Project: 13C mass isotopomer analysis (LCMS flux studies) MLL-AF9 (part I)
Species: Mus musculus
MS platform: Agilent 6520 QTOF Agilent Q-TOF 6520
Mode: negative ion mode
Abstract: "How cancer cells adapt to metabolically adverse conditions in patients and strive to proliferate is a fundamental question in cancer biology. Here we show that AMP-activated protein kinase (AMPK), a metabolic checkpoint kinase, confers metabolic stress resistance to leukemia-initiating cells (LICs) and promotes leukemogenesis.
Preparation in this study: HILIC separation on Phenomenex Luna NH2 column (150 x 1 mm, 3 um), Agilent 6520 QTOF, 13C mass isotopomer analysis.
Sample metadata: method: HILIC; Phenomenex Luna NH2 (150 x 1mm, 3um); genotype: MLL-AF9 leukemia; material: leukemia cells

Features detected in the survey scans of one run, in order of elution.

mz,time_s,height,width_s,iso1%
850.502,385,2.3e3,36,-
129.091,385,1.6e3,85,-
286.099,386,1.7e3,74,-
851.505,388,1.4e3,47,-
708.635,389,1.2e3,48,-
866.585,390,1.6e3,29,-
601.231,390,1.5e3,75,-
359.116,391,3.0e3,85,-
128.034,392,3.7e3,50,-
271.153,392,1.3e3,17,-
744.542,392,1.3e3,38,-
848.638,393,1.8e3,27,-
305.049,395,1.5e3,32,-
680.610,395,1.4e3,60,-
271.099,396,3.4e3,85,-
466.170,396,3.1e3,72,-
706.631,396,1.4e3,48,-
852.504,397,2.0e3,63,-
826.515,397,1.9e3,23,-
303.049,398,3.9e3,45,-
844.565,398,1.7e3,11,-
889.569,398,1.3e3,21,-
600.233,399,2.8e3,77,-
850.493,399,2.5e3,27,-
171.137,399,2.2e3,128,-
691.638,399,1.5e3,58,-
389.305,400,1.7e3,99,37
588.476,400,1.5e3,82,-
889.583,401,1.5e3,11,-
407.157,402,2.2e3,26,-
525.142,402,1.6e3,62,-
692.646,402,1.4e3,33,-
223.027,402,1.4e3,53,-
135.032,403,3.3e3,48,-
345.104,403,2.0e3,39,29
943.509,403,1.5e3,23,-
172.096,404,3.3e3,11,-
690.637,404,2.7e3,81,-
838.543,404,2.0e3,21,-
176.042,405,1.3e3,28,-
424.790,405,1.3e3,65,-
146.081,406,2.2e3,48,-
661.556,406,1.4e3,43,-
599.231,407,5.1e3,81,-
321.074,407,3.0e3,81,-
235.180,409,2.9e3,69,-
235.108,409,1.6e3,8,-
158.081,410,1.8e3,16,-
265.124,412,1.7e3,10,-
197.082,412,1.7e3,7,-
388.826,412,1.4e3,99,-
176.045,412,1.4e3,20,-
824.485,412,1.3e3,14,-
197.079,413,1.6e3,12,-
289.057,414,2.0e3,133,-
467.169,415,1.3e3,15,-
121.029,416,2.3e3,58,-
445.130,416,2.0e3,100,25
850.501,417,2.2e3,23,-
748.529,417,1.3e3,41,-
191.055,417,1.3e3,12,-
661.546,418,1.4e3,32,45
275.104,418,1.3e3,17,-
177.024,419,2.9e3,9,-
345.098,419,1.8e3,22,-
221.092,419,1.7e3,18,-
826.554,419,1.7e3,6,56
181.967,419,1.6e3,9,-
192.056,419,1.6e3,8,-
323.074,420,1.4e3,68,-
461.205,421,2.0e3,13,-
727.539,421,1.4e3,37,-
821.550,422,2.9e3,53,-
981.019,422,1.5e3,44,-
173.117,422,1.3e3,13,-
693.324,423,2.2e3,16,52
293.160,423,1.9e3,12,-
751.556,423,1.3e3,10,-
395.093,424,1.6e3,33,-
241.119,426,5.2e3,12,-
407.163,426,1.6e3,5,-
128.033,426,1.3e3,14,-
180.989,426,1.3e3,49,-
406.169,427,3.9e3,6,-
740.533,427,1.5e3,16,-
720.488,427,1.4e3,12,-
843.585,428,3.8e3,73,52
762.517,428,2.6e3,109,-
289.060,428,2.0e3,10,-
661.554,428,1.4e3,10,-
788.534,429,1.4e3,31,-
294.069,431,2.5e3,31,-
445.136,431,1.4e3,9,-
536.504,432,1.7e3,79,-
214.143,432,1.5e3,18,-
800.526,432,1.2e3,28,-
856.559,433,2.5e3,37,-
152.002,433,1.8e3,12,-
704.453,434,3.1e3,22,42
221.090,434,1.5e3,8,-
